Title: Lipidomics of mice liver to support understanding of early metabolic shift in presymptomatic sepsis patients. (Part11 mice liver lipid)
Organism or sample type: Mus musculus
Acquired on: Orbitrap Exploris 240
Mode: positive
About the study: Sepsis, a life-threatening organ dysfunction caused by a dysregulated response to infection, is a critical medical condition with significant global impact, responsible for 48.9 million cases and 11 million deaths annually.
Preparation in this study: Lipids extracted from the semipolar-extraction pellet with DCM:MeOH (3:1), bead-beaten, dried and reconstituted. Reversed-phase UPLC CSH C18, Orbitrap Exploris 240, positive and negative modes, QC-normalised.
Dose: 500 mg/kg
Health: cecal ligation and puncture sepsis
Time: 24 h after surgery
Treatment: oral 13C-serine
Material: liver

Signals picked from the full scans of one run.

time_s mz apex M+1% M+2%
33 241.215 5.4e5 - -
33 521.335 3.4e5 - -
33 291.163 3.3e5 - -
33 276.158 2.0e5 32 -
33 221.170 8.3e5 14 -
33 441.332 3.2e5 34 -
33 241.204 3.0e5 - -
33 235.185 2.0e5 - -
33 469.364 1.8e5 - -
33 265.196 1.6e5 - -
33 315.204 1.2e5 - -
34 302.196 9.6e5 - -
34 346.222 6.5e5 - -
34 265.112 5.4e5 - -
34 768.537 5.3e5 51 -
34 246.206 4.2e5 - -
34 476.306 2.9e5 - -
34 520.333 2.3e5 - -
34 293.191 2.2e5 - -
34 564.358 1.8e5 - -
34 652.411 1.7e5 - -
34 608.384 1.3e5 - -
34 239.149 6.1e5 - -
34 283.175 5.0e5 - -
34 388.254 4.7e5 - -
34 344.228 4.0e5 - -
34 327.201 2.8e5 - -
34 585.374 2.6e5 - -
34 255.207 1.3e5 - -
36 351.243 7.7e5 - -
36 244.227 4.7e5 - -
37 240.113 1.1e6 - -
37 240.080 1.1e6 - -
37 227.451 7.8e5 - -
37 574.286 7.3e5 - -
38 358.258 6.8e5 - -
38 217.107 6.1e5 - -
38 254.094 5.1e5 - -
38 219.174 1.0e6 - -
38 796.532 3.8e5 - -
